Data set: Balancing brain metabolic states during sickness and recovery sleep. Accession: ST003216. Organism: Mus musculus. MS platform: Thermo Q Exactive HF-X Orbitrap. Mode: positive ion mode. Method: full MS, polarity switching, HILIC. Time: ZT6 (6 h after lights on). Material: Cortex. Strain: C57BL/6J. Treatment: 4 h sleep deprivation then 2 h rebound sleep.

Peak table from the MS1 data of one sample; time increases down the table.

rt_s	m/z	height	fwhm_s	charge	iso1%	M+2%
8	239.139	4.4e6	5	-	-	-
8	85.076	5.9e5	5	-	-	-
14	85.076	1.8e6	3	-	-	-
14	99.055	7.7e5	8	-	-	-
14	103.087	5.2e5	6	-	-	-
15	114.066	2.8e6	13	-	-	-
15	112.087	7.3e5	7	-	-	-
15	110.071	4.5e5	7	-	-	-
15	97.076	3.6e5	7	-	-	-
15	122.071	3.3e5	9	-	-	-
17	98.071	1.5e6	7	-	-	-
17	137.082	3.6e5	8	-	-	-
24	85.076	8.3e5	6	-	-	-
31	118.086	4.1e6	31	-	-	-
32	194.084	5.3e6	35	-	-	-
32	125.071	4.3e6	51	-	-	-
32	114.066	2.5e6	18	-	-	-
32	190.107	1.9e6	65	-	-	-
40	130.050	1.2e6	21	1	5	-
41	124.097	1.6e6	6	-	-	-
41	212.090	3.5e5	27	-	-	-
42	171.113	5.5e6	33	-	-	-
54	85.076	2.3e6	5	-	-	-
54	103.087	5.6e5	9	-	-	-
55	124.097	1.6e6	6	-	-	-
55	86.060	1.0e6	38	-	-	-
56	98.071	1.9e6	5	-	-	-
56	73.076	7.4e5	5	-	-	-
56	140.082	7.3e5	5	-	-	-
56	84.056	5.8e5	7	-	-	-
56	102.066	4.3e5	7	-	-	-
56	117.066	4.0e5	6	-	-	-
56	126.066	3.3e5	6	-	-	-
56	128.082	3.1e5	7	-	-	-
58	239.139	4.6e6	28	-	-	-
58	85.076	1.5e6	6	-	-	-
64	194.085	5.0e6	14	-	-	-
64	212.089	3.5e5	68	-	-	-
66	122.071	1.0e6	7	-	-	-
66	137.082	9.1e5	10	-	-	-
